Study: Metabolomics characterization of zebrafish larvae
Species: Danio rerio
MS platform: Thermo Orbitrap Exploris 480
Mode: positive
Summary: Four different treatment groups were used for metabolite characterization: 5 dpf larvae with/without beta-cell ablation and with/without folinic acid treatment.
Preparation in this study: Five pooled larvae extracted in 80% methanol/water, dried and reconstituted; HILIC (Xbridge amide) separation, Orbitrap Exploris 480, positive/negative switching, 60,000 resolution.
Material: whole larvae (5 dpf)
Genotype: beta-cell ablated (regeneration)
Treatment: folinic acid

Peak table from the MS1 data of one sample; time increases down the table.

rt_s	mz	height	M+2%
150	201.015	1.7e5	-
150	285.081	1.7e5	-
150	884.595	1.6e5	-
150	790.672	1.6e5	-
150	380.337	1.5e5	-
150	119.060	1.5e5	-
150	389.251	1.4e5	-
150	792.517	1.4e5	-
150	524.228	1.3e5	-
150	89.835	1.3e5	-
150	152.040	1.2e5	-
150	778.568	1.2e5	-
150	272.222	1.2e5	-
150	340.233	1.2e5	-
150	278.160	1.2e5	-
150	540.260	1.1e5	-
150	163.148	1.0e5	-
150	866.620	1.0e5	-
150	579.318	8.2e4	-
150	836.613	8.0e4	-
150	620.366	7.9e4	-
150	337.329	7.8e4	-
150	367.269	3.0e5	-
150	198.185	3.0e5	-
150	343.259	2.9e5	-
150	791.675	2.7e5	-
150	319.068	2.4e5	-
150	185.038	1.9e5	-
150	97.065	1.9e5	-
150	336.202	1.7e5	-
150	424.364	1.7e5	-
150	223.133	1.6e5	-
150	863.635	1.6e5	-
150	283.154	1.4e5	-
150	366.003	1.3e5	-
150	495.842	1.1e5	-
150	199.169	9.5e4	-
150	830.495	9.4e4	-
150	371.004	9.3e4	-
150	77.037	9.1e4	-
150	115.075	8.2e4	-
151	151.033	5.3e5	-
151	473.327	2.9e5	-
151	168.035	2.3e5	-
151	274.201	2.2e5	-
151	599.625	2.1e5	-
151	517.353	1.8e5	-
151	319.284	1.6e5	-
151	468.390	1.6e5	-
151	301.165	1.5e5	-
151	331.129	1.2e5	-
151	832.586	8.7e4	-
152	251.139	3.2e5	-
152	561.535	2.3e5	-
152	290.142	1.9e5	-
152	409.245	1.8e5	-
152	109.101	1.6e5	-
152	556.442	1.6e5	-
152	100.063	1.3e5	-
152	600.469	1.2e5	-
152	350.326	1.1e5	-
152	261.124	1.1e5	-
152	388.234	1.0e5	-
152	750.539	9.7e4	-
152	822.594	9.5e4	-
152	322.122	8.2e4	-
152	226.144	8.1e4	-
152	806.569	6.3e5	30
152	455.052	4.2e5	-
152	518.333	3.3e5	-
152	862.632	2.8e5	-
152	87.625	2.5e5	-
152	155.107	2.4e5	-
152	495.340	2.2e5	-
152	816.644	2.1e5	-
152	512.416	1.7e5	-
152	386.169	1.5e5	-
152	644.495	9.9e4	-
152	370.189	8.9e4	-
152	414.214	7.9e4	-
153	884.537	6.8e5	-
153	255.997	5.7e5	-
153	113.096	2.9e5	-
153	183.102	2.7e5	-
153	268.264	2.2e5	-
153	169.086	2.1e5	-
153	210.103	1.5e5	-
153	324.993	1.4e5	-
153	598.621	1.2e5	-
153	173.117	1.2e5	-
153	135.055	1.2e5	-
153	342.118	1.1e5	-
153	247.154	1.1e5	-
153	388.298	1.1e5	-
153	304.212	9.9e4	-
153	394.352	8.5e4	-
154	326.254	6.3e5	-
154	857.517	6.3e5	-
154	649.520	5.1e5	-
154	822.528	4.6e5	-
